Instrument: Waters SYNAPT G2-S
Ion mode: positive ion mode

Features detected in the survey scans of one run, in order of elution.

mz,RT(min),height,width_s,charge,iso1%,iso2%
281.1314,11.81,8.6e2,24,-,-,-
146.9803,11.81,7.1e2,36,-,-,-
148.0249,11.87,2.2e3,25,-,-,-
220.1708,11.87,2.0e3,17,-,-,-
250.1793,11.87,1.4e3,25,-,-,-
144.9824,11.87,1.3e3,28,-,-,-
193.0679,11.95,2.1e3,26,-,-,-
171.1492,11.95,1.5e3,24,-,-,-
354.2092,11.95,1.2e3,26,-,-,-
313.0223,12.09,1.8e3,17,-,-,-
183.0139,12.15,2.0e3,24,-,-,-
847.9664,12.15,1.7e3,33,-,-,-
290.2115,12.15,1.6e3,64,-,-,-
327.1554,12.21,2.1e3,17,-,-,-
140.0685,12.21,1.3e3,55,-,-,-
399.2152,12.36,2.2e3,39,-,-,-
827.9392,12.36,1.7e3,26,-,-,-
459.1626,12.36,1.7e3,21,-,-,-
297.0961,12.50,2.2e3,35,-,-,-
334.2742,12.59,2.1e3,30,-,-,-
144.9824,12.65,1.8e3,30,-,-,-
294.2417,12.71,2.1e3,33,-,-,-
159.1000,12.71,2.1e3,30,-,-,-
229.1412,12.71,1.8e3,25,-,-,-
459.3265,12.71,1.7e3,25,-,-,-
123.0808,12.71,1.5e3,25,-,-,-
306.2474,12.79,2.1e3,21,-,-,-
383.2201,12.79,1.6e3,26,-,-,-
234.2214,12.86,1.8e3,25,-,-,-
429.2475,12.86,1.8e3,26,-,-,-
163.1483,13.00,2.2e3,26,-,-,-
263.2550,13.15,2.1e3,34,-,-,-
778.2317,15.22,2.2e3,21,-,-,-
230.2112,15.31,2.1e3,21,-,-,-
841.6615,15.60,1.5e3,21,-,-,-
817.6634,15.60,1.4e3,17,-,-,-
381.2504,15.66,1.6e3,16,-,-,-
166.1072,15.66,1.2e3,16,-,-,-
575.2410,15.66,1.2e3,16,-,-,-
159.0995,15.72,2.0e3,20,-,-,-
413.1342,15.72,1.6e3,29,-,-,-
843.6741,15.72,1.4e3,24,-,-,-
173.0781,15.72,1.2e3,64,-,-,-
162.0085,15.80,9.7e2,45,-,-,-
365.2750,15.80,6.1e2,29,-,-,-
266.9274,15.86,2.2e3,17,-,-,-
218.9081,15.86,2.2e3,29,-,-,-
141.9836,15.86,2.0e3,29,-,-,-
122.9805,15.86,1.7e3,29,-,-,-
157.9750,15.86,1.3e3,17,-,-,-
244.8679,15.86,1.0e3,40,-,-,-
204.9573,15.86,9.1e2,85,-,-,-
247.8640,15.86,8.3e2,49,-,-,-
485.1728,15.86,7.3e2,33,-,-,-
234.8847,15.94,2.0e3,17,-,-,-
112.9671,15.94,2.0e3,24,-,-,-
296.9200,15.94,1.9e3,20,-,-,-
186.9225,15.94,1.9e3,13,-,-,-
248.8618,15.94,1.6e3,29,-,-,-
228.8946,15.94,1.5e3,40,-,-,-
202.8948,15.94,1.3e3,29,-,-,-
156.8894,15.94,1.1e3,25,-,-,-
376.8211,15.94,1.1e3,45,-,-,-
113.9509,15.94,1.0e3,17,-,-,-
140.0020,15.94,1.0e3,17,-,-,-
139.9635,15.94,6.8e2,60,-,-,-
157.0839,15.94,6.3e2,37,-,-,-
159.9701,15.94,5.8e2,17,-,-,-
256.8541,16.00,2.2e3,20,-,-,-
114.9478,16.00,1.9e3,152,-,-,-
176.9613,16.00,1.4e3,15,-,-,-
163.9687,16.00,1.3e3,15,-,-,-
194.8941,16.00,1.3e3,15,-,-,-
188.2122,16.00,1.2e3,33,-,-,-
306.8741,16.00,1.0e3,80,-,-,-
168.9196,16.00,1.0e3,40,-,-,-
276.8916,16.00,9.7e2,44,-,-,-
297.8809,16.00,9.4e2,20,-,-,-
312.8918,16.00,9.1e2,80,-,-,-
196.8919,16.00,8.9e2,52,-,-,-
253.8593,16.00,7.5e2,44,-,-,-
132.9565,16.00,7.3e2,37,-,-,-
231.9322,16.00,4.8e2,32,-,-,-
292.8645,16.08,2.1e3,37,-,-,-
251.9343,16.08,1.5e3,37,-,-,-
258.8514,16.08,1.5e3,20,-,-,-
153.9488,16.08,1.5e3,20,-,-,-
152.9481,16.08,1.4e3,29,-,-,-
257.9325,16.08,1.2e3,20,-,-,-
206.9554,16.08,1.1e3,28,-,-,-
286.8893,16.08,9.6e2,85,-,-,-
164.9455,16.08,9.4e2,45,-,-,-
218.9378,16.08,8.6e2,73,-,-,-
138.9719,16.08,8.0e2,40,-,-,-
238.0607,16.08,7.9e2,80,-,-,-
332.8518,16.08,7.7e2,42,-,-,-
157.1699,16.08,7.6e2,45,-,-,-
469.2007,16.08,6.2e2,57,-,-,-
392.8218,16.08,5.5e2,42,-,-,-
190.9443,16.14,2.2e3,60,-,-,-
116.9760,16.14,1.7e3,40,-,-,-
216.9070,16.14,1.6e3,25,-,-,-
290.0737,16.14,1.1e3,42,-,-,-
308.9073,16.14,1.0e3,40,-,-,-
223.9396,16.14,1.0e3,72,-,-,-
312.8953,16.14,9.8e2,20,-,-,-
280.8733,16.14,9.3e2,53,-,-,-
209.9810,16.14,9.0e2,96,-,-,-
354.8701,16.14,6.9e2,52,-,-,-
182.9846,16.14,6.6e2,60,-,-,-
260.8795,16.14,5.5e2,33,-,-,-
814.6702,16.14,4.1e2,24,-,-,-
106.0046,16.20,1.9e3,72,-,-,-
270.9173,16.20,1.6e3,52,-,-,-
210.9089,16.20,1.5e3,37,-,-,-
366.8653,16.20,1.4e3,89,-,-,-
188.9063,16.20,1.4e3,33,-,-,-
222.9282,16.20,1.3e3,37,-,-,-
147.0308,16.20,1.1e3,60,-,-,-
158.0027,16.20,1.0e3,28,-,-,-
132.0036,16.20,9.8e2,57,-,-,-
294.8901,16.20,9.7e2,24,-,-,-
247.9435,16.20,9.1e2,56,-,-,-
272.8811,16.20,7.5e2,57,-,-,-
244.8657,16.20,7.4e2,48,-,-,-
180.9177,16.20,7.1e2,160,-,-,-
221.8940,16.20,7.1e2,32,-,-,-
172.9342,16.20,6.3e2,81,-,-,-
193.9001,16.20,6.1e2,20,-,-,-
106.9922,16.20,5.7e2,25,-,-,-
170.9622,16.28,1.8e3,56,-,-,-
224.9561,16.28,1.7e3,91,-,-,-
166.9589,16.28,1.3e3,53,-,-,-
178.9519,16.28,1.1e3,45,-,-,-
197.8929,16.28,8.5e2,61,-,-,-
102.9972,16.28,7.9e2,129,-,-,-
137.9643,16.28,7.7e2,50,-,-,-
179.0630,16.28,7.0e2,37,-,-,-
168.9670,16.28,6.8e2,64,-,-,-
172.9582,16.28,6.3e2,76,-,-,-
108.9614,16.33,1.8e3,65,-,-,-
130.0081,16.33,1.4e3,129,-,-,-
280.9093,16.33,1.1e3,25,-,-,-
841.4017,16.33,8.5e2,37,-,-,-
286.9295,16.33,8.2e2,69,-,-,-
306.8779,16.33,7.9e2,25,-,-,-
370.8397,16.33,7.8e2,45,-,-,-
130.9920,16.33,6.6e2,49,-,-,-
235.9099,16.33,5.9e2,28,-,-,-
340.8417,16.33,5.7e2,36,-,-,-
324.8806,16.33,5.5e2,45,-,-,-
146.0194,16.41,1.5e3,117,-,-,-
179.9901,16.41,1.3e3,76,-,-,-
266.8848,16.41,7.9e2,68,-,-,-
330.8879,16.41,5.1e2,25,-,-,-
270.8862,16.47,1.0e3,84,-,-,-
248.9292,16.47,1.0e3,25,-,-,-
296.8842,16.47,9.1e2,65,-,-,-
278.8985,16.47,7.4e2,28,-,-,-
218.9004,16.47,5.8e2,33,-,-,-
357.1695,16.47,5.7e2,40,-,-,-
350.8953,16.55,1.4e3,56,-,-,-
250.9343,16.55,1.1e3,109,-,-,-
122.0195,16.55,1.0e3,96,-,-,-
268.8782,16.55,7.9e2,60,-,-,-
340.8685,16.55,7.4e2,76,-,-,-
248.9435,16.55,6.1e2,15,-,-,-
320.8963,16.55,6.0e2,28,-,-,-
281.9112,16.55,5.3e2,53,-,-,-
322.8996,16.55,4.6e2,23,-,-,-
332.8910,16.61,6.7e2,81,-,-,-
207.9850,16.61,6.3e2,125,-,-,-
256.8963,16.61,5.8e2,36,-,-,-
266.9003,16.61,5.7e2,33,-,-,-
300.9218,16.61,5.1e2,48,-,-,-
330.8506,16.67,1.1e3,45,-,-,-
347.8579,16.67,6.8e2,28,-,-,-
260.8766,16.67,6.3e2,84,-,-,-
318.9091,16.67,5.9e2,23,-,-,-
268.9219,16.67,5.9e2,76,-,-,-
258.9344,16.67,5.7e2,56,-,-,-
244.9192,16.75,9.5e2,84,-,-,-
338.8723,16.75,9.0e2,121,-,-,-
356.8740,16.75,6.6e2,76,-,-,-
268.8945,16.75,5.2e2,25,-,-,-
325.8359,16.75,4.9e2,35,-,-,-
302.9174,16.75,4.1e2,28,-,-,-
248.9336,16.80,1.4e3,31,-,-,-
280.8771,16.80,9.2e2,48,-,-,-
340.8749,16.80,9.0e2,44,-,-,-
204.9296,16.80,8.7e2,156,-,-,-
126.9720,16.80,6.7e2,112,-,-,-
347.8177,16.80,4.9e2,41,-,-,-
224.9160,16.88,1.3e3,28,-,-,-
353.8332,16.88,9.6e2,64,-,-,-
144.0236,16.88,9.5e2,92,-,-,-
372.8386,16.88,8.8e2,160,-,-,-
207.9041,16.88,8.6e2,205,-,-,-
348.8608,16.88,8.4e2,68,-,-,-
273.8661,16.88,7.9e2,60,-,-,-
354.8752,16.88,5.5e2,16,-,-,-
315.8805,16.88,5.3e2,53,-,-,-
358.8186,16.88,5.0e2,25,-,-,-
270.9230,16.88,4.7e2,36,-,-,-
328.8537,16.88,4.6e2,41,-,-,-
377.8541,16.88,3.8e2,28,-,-,-
210.9330,16.88,2.9e2,33,-,-,-
392.8288,16.94,8.7e2,40,-,-,-
362.8826,16.94,7.5e2,28,-,-,-
326.9157,16.94,5.3e2,31,-,-,-
224.9274,16.94,5.2e2,40,-,-,-
292.9037,17.02,1.3e3,33,-,-,-
302.9358,17.02,1.1e3,156,-,-,-
158.9701,17.02,7.4e2,33,-,-,-
282.8999,17.02,7.1e2,33,-,-,-
143.0399,17.02,6.9e2,68,-,-,-
334.8871,17.02,6.7e2,124,-,-,-
242.8807,17.02,6.6e2,64,-,-,-
332.8570,17.02,5.2e2,44,-,-,-
454.7955,17.02,4.7e2,31,-,-,-
239.9299,17.02,3.9e2,40,-,-,-
378.8345,17.02,3.5e2,44,-,-,-
231.8912,17.02,3.4e2,28,-,-,-
337.8623,17.08,9.1e2,152,-,-,-
250.9137,17.08,8.3e2,96,-,-,-
306.8926,17.08,8.1e2,109,-,-,-
172.9775,17.08,7.8e2,53,-,-,-
312.8890,17.08,6.6e2,36,-,-,-
330.8837,17.08,6.2e2,44,-,-,-
400.8402,17.08,4.8e2,20,-,-,-
219.8972,17.08,4.5e2,157,-,-,-
304.8535,17.08,4.2e2,23,-,-,-
179.0634,17.08,4.1e2,15,-,-,-
304.8782,17.08,4.0e2,40,-,-,-
266.8976,17.08,3.7e2,31,-,-,-
444.8013,17.08,3.7e2,60,-,-,-
326.9215,17.08,3.1e2,23,-,-,-
305.2445,17.08,2.9e2,48,-,-,-
318.9020,17.13,8.7e2,41,-,-,-
183.9751,17.13,7.6e2,92,-,-,-
220.8643,17.13,7.1e2,92,-,-,-
131.9509,17.13,7.0e2,76,-,-,-
268.9081,17.13,6.4e2,44,-,-,-
328.8909,17.13,5.4e2,140,-,-,-
374.8608,17.13,5.1e2,64,-,-,-
354.8331,17.13,4.0e2,25,-,-,-
252.9733,17.13,4.0e2,104,-,-,-
312.8989,17.13,3.7e2,25,-,-,-
242.9146,17.13,3.5e2,23,-,-,-
260.9312,17.13,3.2e2,31,-,-,-
256.9281,17.21,1.8e3,220,-,-,-
226.9099,17.21,1.3e3,88,-,-,-
302.8564,17.21,9.3e2,72,-,-,-
398.8371,17.21,9.0e2,53,-,-,-
347.8529,17.21,7.4e2,79,-,-,-
306.9110,17.21,6.3e2,120,-,-,-
298.9157,17.21,6.1e2,112,-,-,-
328.9178,17.21,5.9e2,68,-,-,-
326.8637,17.21,5.8e2,79,-,-,-
324.8730,17.21,5.7e2,112,-,-,-
228.8948,17.21,4.5e2,28,-,-,-
344.8796,17.21,4.5e2,48,-,-,-
112.9556,17.27,1.7e3,101,-,-,-
252.9089,17.27,1.4e3,76,-,-,-
370.8424,17.27,1.4e3,213,-,-,-
438.8283,17.27,7.7e2,93,-,-,-
290.9059,17.27,5.2e2,44,-,-,-
400.8289,17.27,4.9e2,28,-,-,-
466.8260,17.27,4.8e2,31,-,-,-
269.8788,17.27,3.9e2,20,-,-,-
374.8276,17.27,3.7e2,31,-,-,-
418.8797,17.27,3.7e2,16,-,-,-
234.9497,17.35,1.1e3,136,-,-,-
136.9310,17.35,1.0e3,76,-,-,-
286.8860,17.35,8.8e2,40,-,-,-
396.8454,17.35,8.6e2,125,-,-,-
104.9928,17.35,8.5e2,165,-,-,-
234.9295,17.35,7.6e2,68,-,-,-
332.8536,17.35,6.8e2,64,-,-,-
380.8352,17.35,5.7e2,48,-,-,-
274.9312,17.35,5.6e2,25,-,-,-
248.8801,17.35,5.5e2,56,-,-,-
287.8865,17.35,4.5e2,53,-,-,-
107.9602,17.35,2.7e2,43,-,-,-
320.8961,17.41,6.8e2,63,-,-,-
313.8810,17.41,6.2e2,36,-,-,-
196.0016,17.41,5.9e2,236,-,-,-
393.8246,17.41,4.9e2,84,-,-,-
329.8447,17.41,4.7e2,56,-,-,-
404.8080,17.41,4.4e2,28,-,-,-
350.8709,17.41,3.8e2,48,-,-,-
363.8595,17.41,3.7e2,23,-,-,-
483.7911,17.41,3.3e2,56,-,-,-
392.8190,17.49,8.3e2,72,-,-,-
335.8661,17.49,7.9e2,51,-,-,-
294.8866,17.49,6.4e2,77,-,-,-
240.9180,17.49,6.4e2,88,-,-,-
296.8874,17.49,6.3e2,60,-,-,-
394.8110,17.49,6.1e2,48,-,-,-
250.9244,17.49,6.1e2,44,-,-,-
320.8674,17.49,5.9e2,48,-,-,-
105.9633,17.49,5.3e2,20,-,-,-
376.8963,17.49,4.9e2,127,-,-,-
322.8624,17.49,4.4e2,68,-,-,-
286.8972,17.49,3.8e2,28,-,-,-
276.9336,17.54,1.2e3,84,-,-,-
202.9329,17.54,7.7e2,117,-,-,-
402.8099,17.54,6.8e2,68,-,-,-
336.8691,17.54,6.3e2,64,-,-,-
460.8074,17.54,5.9e2,36,-,-,-
239.8766,17.54,5.4e2,100,-,-,-
250.9376,17.54,5.1e2,40,-,-,-
434.8147,17.54,4.6e2,36,-,-,-
354.8713,17.60,8.2e2,112,-,-,-
382.8628,17.60,7.0e2,99,-,-,-
314.8752,17.60,6.7e2,81,-,-,-
275.8901,17.60,6.5e2,208,-,-,-
218.9028,17.60,6.2e2,137,-,-,-
278.9051,17.60,6.2e2,56,-,-,-
385.8404,17.60,5.7e2,61,-,-,-
253.9095,17.60,5.4e2,60,-,-,-
173.8699,17.60,5.1e2,165,-,-,-
116.0292,17.60,5.0e2,28,-,-,-
105.9541,17.60,4.4e2,31,-,-,-
258.8933,17.68,1.6e3,20,-,-,-
362.8264,17.68,5.7e2,44,-,-,-
452.8020,17.68,5.3e2,48,-,-,-
282.8657,17.68,4.1e2,31,-,-,-
340.8778,17.68,4.0e2,48,-,-,-
379.8261,17.68,3.8e2,84,-,-,-
282.9039,17.74,1.5e3,261,-,-,-
258.8852,17.74,1.2e3,76,-,-,-
258.9318,17.74,5.5e2,101,-,-,-
198.9401,17.74,4.0e2,28,-,-,-
296.8444,17.74,3.7e2,36,-,-,-
470.7622,17.74,3.1e2,28,-,-,-
138.9638,17.82,1.8e3,260,-,-,-
353.8325,17.82,1.1e3,44,-,-,-
309.8680,17.82,8.1e2,117,-,-,-
306.8770,17.82,6.8e2,49,-,-,-
300.8868,17.82,5.7e2,48,-,-,-
221.9395,17.82,5.3e2,31,-,-,-
342.8335,17.82,5.2e2,84,-,-,-
338.9052,17.82,5.1e2,68,-,-,-
404.8088,17.82,5.1e2,28,-,-,-
312.8737,17.82,4.8e2,53,-,-,-
442.8110,17.82,4.6e2,36,-,-,-
347.8199,17.82,4.5e2,31,-,-,-
338.8465,17.82,4.5e2,31,-,-,-
262.8645,17.87,1.1e3,96,-,-,-
268.8797,17.87,1.1e3,107,-,-,-
294.8909,17.87,1.1e3,53,-,-,-
328.8586,17.87,6.7e2,76,-,-,-
376.8229,17.87,6.6e2,213,-,-,-
348.8645,17.87,6.3e2,126,-,-,-
352.8674,17.87,5.9e2,96,-,-,-
418.8773,17.87,5.3e2,41,-,-,-
444.8333,17.87,4.6e2,56,-,-,-
248.8634,17.87,4.6e2,25,-,-,-
278.8339,17.87,4.2e2,72,-,-,-
280.8954,17.87,4.1e2,31,-,-,-
245.8910,17.87,4.1e2,28,-,-,-
389.8131,17.87,3.3e2,23,-,-,-
280.9100,17.95,1.2e3,144,-,-,-
286.8893,17.95,1.1e3,41,-,-,-
260.8887,17.95,8.2e2,168,-,-,-
454.8000,17.95,7.0e2,101,-,-,-
392.8578,17.95,6.8e2,104,-,-,-
290.8678,17.95,6.8e2,51,-,-,-
292.8623,17.95,6.7e2,40,-,-,-
369.8345,17.95,5.6e2,119,-,-,-
266.8838,17.95,5.5e2,41,-,-,-
384.8570,17.95,5.5e2,81,-,-,-
320.8568,17.95,4.9e2,48,-,-,-
334.8822,17.95,4.7e2,41,-,-,-
251.0198,17.95,4.6e2,48,-,-,-
142.9489,17.95,4.5e2,25,-,-,-
380.7955,17.95,4.5e2,40,-,-,-
112.9557,18.01,1.5e3,163,-,-,-
226.8994,18.01,1.0e3,60,-,-,-
314.8798,18.01,7.8e2,116,-,-,-
322.8870,18.01,7.7e2,84,-,-,-
335.8614,18.01,5.6e2,51,-,-,-
219.0816,18.01,5.5e2,56,-,-,-
357.8427,18.01,5.1e2,145,-,-,-
247.8658,18.01,4.7e2,31,-,-,-
223.9403,18.01,4.2e2,23,-,-,-
388.8138,18.01,3.9e2,15,-,-,-
268.8946,18.01,3.6e2,25,-,-,-
444.8147,18.01,3.3e2,28,-,-,-
308.9054,18.07,7.0e2,88,-,-,-
400.8384,18.07,6.8e2,25,-,-,-
392.8268,18.07,6.7e2,36,-,-,-
248.9319,18.07,6.3e2,53,-,-,-
302.8588,18.07,5.7e2,31,-,-,-
364.8178,18.07,5.0e2,76,-,-,-
375.8496,18.07,4.8e2,69,-,-,-
274.8919,18.07,4.7e2,60,-,-,-
170.0962,18.07,4.1e2,92,-,-,-
315.8817,18.07,4.0e2,33,-,-,-
